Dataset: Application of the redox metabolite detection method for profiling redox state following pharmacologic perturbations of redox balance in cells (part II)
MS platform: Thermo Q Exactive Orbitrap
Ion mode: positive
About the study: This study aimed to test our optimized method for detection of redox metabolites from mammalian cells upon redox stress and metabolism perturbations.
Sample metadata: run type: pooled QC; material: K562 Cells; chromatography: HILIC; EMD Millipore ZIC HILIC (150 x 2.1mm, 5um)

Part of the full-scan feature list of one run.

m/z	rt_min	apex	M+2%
808.582	1.70	1.3e7	-
746.566	1.70	8.8e6	-
730.536	1.70	8.1e6	-
772.581	1.70	5.0e6	-
756.551	1.70	4.6e6	-
768.586	1.70	4.4e6	-
794.601	1.70	3.8e6	-
81.394	1.70	3.7e6	-
84.619	1.70	3.6e6	-
81.393	1.70	3.0e6	-
866.558	1.70	2.1e6	-
776.577	1.70	2.0e6	-
84.285	1.70	2.0e6	-
742.572	1.70	1.8e6	-
87.511	1.70	1.7e6	-
716.520	1.70	1.7e6	-
84.283	1.70	1.6e6	-
87.509	1.70	1.5e6	-
81.506	1.70	1.5e6	-
804.552	1.70	1.4e6	-
81.504	1.70	1.2e6	-
760.582	1.74	3.0e8	12
732.551	1.74	1.1e8	18
706.536	1.74	3.1e7	10
746.603	1.74	2.2e7	10
393.285	1.74	1.3e7	-
744.587	1.74	1.1e7	-
704.521	1.74	1.1e7	-
718.571	1.74	1.0e7	-
84.509	1.74	9.9e6	-
84.507	1.74	8.4e6	-
814.629	1.74	7.4e6	20
678.504	1.74	6.8e6	12
812.612	1.74	5.3e6	-
376.258	1.74	4.8e6	-
772.617	1.74	4.7e6	-
716.556	1.74	4.0e6	-
774.596	1.74	3.8e6	-
87.399	1.74	3.7e6	-
718.535	1.74	3.6e6	-
770.601	1.74	3.3e6	-
87.398	1.74	3.3e6	-
692.556	1.74	3.2e6	-
793.591	1.74	2.3e6	-
184.073	1.74	1.9e6	-
745.554	1.74	1.8e6	-
338.340	1.74	1.7e6	-
768.549	1.74	1.5e6	-
800.612	1.74	1.5e6	-
754.533	1.74	1.2e6	-
703.572	1.77	2.3e7	-
449.347	1.77	1.3e7	-
701.556	1.77	6.5e6	-
421.316	1.77	4.7e6	-
720.586	1.77	4.0e6	12
690.540	1.77	2.4e6	-
675.541	1.77	1.7e6	-
811.663	1.77	1.6e6	-
748.576	1.77	1.5e6	-
689.556	1.77	1.3e6	-
442.036	1.81	1.3e7	7
428.020	1.81	3.9e6	-
470.067	1.81	2.1e6	-
304.174	1.81	1.7e6	-
774.632	1.81	1.5e6	-
731.603	1.81	1.2e6	-
524.370	1.85	6.6e6	-
522.354	1.88	6.2e6	-
288.289	1.88	1.8e6	-
482.323	1.88	1.2e6	-
74.096	1.92	3.4e7	-
496.339	1.92	1.3e7	-
813.681	1.92	1.7e6	-
228.195	1.92	1.3e6	-
113.059	1.95	2.7e6	-
494.323	1.95	1.4e6	-
217.106	1.95	1.3e6	-
219.122	1.95	1.2e6	-
176.070	1.99	9.0e7	-
189.069	1.99	2.1e6	-
149.059	1.99	1.6e6	-
335.105	2.02	3.8e8	4
380.162	2.02	3.7e8	4
160.042	2.02	2.2e8	5
408.194	2.02	2.2e7	4
357.087	2.02	1.1e7	3
352.131	2.02	1.0e7	-
691.184	2.02	6.9e6	-
307.110	2.02	3.9e6	-
373.060	2.02	3.8e6	-
91.054	2.02	2.6e6	-
532.083	2.02	1.5e6	-
161.042	2.02	1.4e6	-
432.279	2.06	1.4e6	-
309.126	2.09	2.2e7	4
343.294	2.09	3.3e6	-
388.253	2.09	1.8e6	-
344.227	2.16	2.8e6	-
135.101	2.16	1.3e6	-
74.096	2.20	3.3e7	-
300.201	2.20	2.2e6	-
283.174	2.20	1.5e6	-
328.232	2.20	1.3e6	-
239.148	2.24	5.9e6	-
352.131	2.24	2.3e6	-
192.159	2.24	1.9e6	-
180.101	2.24	1.5e6	-
256.175	2.24	1.4e6	-
284.206	2.24	1.3e6	-
74.096	2.27	3.2e7	-
573.236	2.27	8.9e6	5
528.179	2.27	7.0e6	-
353.115	2.27	2.0e6	-
118.086	2.31	1.4e6	-
195.122	2.38	1.0e7	-
240.180	2.38	1.5e6	-
139.123	2.42	1.6e6	-
160.075	2.49	1.6e6	-
74.096	2.52	2.9e7	-
84.509	2.60	1.2e6	-
74.096	2.63	2.4e7	-
194.081	2.63	3.7e6	-
239.138	2.63	1.6e6	-
151.096	2.67	8.2e6	-
168.123	2.67	1.9e6	-
74.096	2.70	2.7e7	-
355.062	2.70	1.5e6	-
298.096	2.74	4.2e7	4
124.087	2.74	4.0e6	-
130.086	2.74	1.2e6	-
72.044	2.78	1.0e7	-
175.110	2.78	3.8e6	-
472.207	2.78	2.4e6	-
175.108	2.78	2.0e6	-
136.061	2.78	1.4e6	-
175.119	2.81	6.0e8	-
130.061	2.81	1.2e8	-
74.096	2.81	3.1e7	-
248.207	2.81	1.3e7	-
176.116	2.81	7.8e6	-
349.229	2.81	4.2e6	-
197.100	2.85	6.6e6	-
371.211	2.85	2.8e6	-
175.112	2.88	4.7e6	-
220.176	2.88	1.9e6	-
79.018	2.96	4.1e6	-
157.035	2.99	2.0e7	10
80.020	2.99	5.8e6	15
79.024	2.99	2.3e6	-
79.002	2.99	1.9e6	-
79.039	2.99	1.7e6	-
79.021	3.03	6.9e8	5
380.163	3.03	1.8e6	-
246.169	3.06	6.4e7	1
123.055	3.06	4.0e7	-
74.096	3.06	2.5e7	-
167.092	3.06	3.8e6	-
284.196	3.06	1.2e6	-
417.020	3.06	1.2e6	-
146.165	3.10	1.2e6	-
144.982	3.13	1.6e6	-
97.076	3.17	7.2e6	2
118.086	3.17	1.4e6	-
79.021	3.21	1.1e8	-
355.062	3.21	2.7e7	4
74.096	3.24	2.1e7	-
290.123	3.24	1.5e6	-
477.949	3.28	5.3e6	17
74.096	3.31	2.3e7	-
505.981	3.35	1.2e6	18
124.087	3.49	4.5e6	-
185.092	3.49	2.3e6	-
353.115	3.53	1.7e7	5
377.144	3.53	1.8e6	-
232.154	3.56	2.1e7	-
127.086	3.56	1.3e6	-
137.046	3.56	1.2e6	-
170.081	3.60	8.5e7	1
152.070	3.60	8.8e6	-
309.126	3.60	1.7e6	-
474.008	3.71	4.8e7	12
74.096	3.71	1.7e7	-
878.875	3.74	5.7e6	33
168.065	3.74	4.3e6	-
448.975	3.74	3.7e6	-
466.906	3.74	3.6e6	15
150.055	3.74	1.6e6	-
445.952	3.74	1.2e6	-
873.919	3.78	2.2e6	-
445.977	3.81	1.9e8	12
450.932	3.81	1.7e7	14
410.939	3.81	1.9e6	-
846.903	3.85	2.5e6	29
79.021	3.88	1.0e7	-
335.105	3.95	7.2e7	4
79.021	4.13	3.9e6	-
442.036	4.24	1.1e7	-
136.062	4.24	8.8e6	-
136.062	4.31	1.5e7	-
290.122	4.31	1.6e6	-
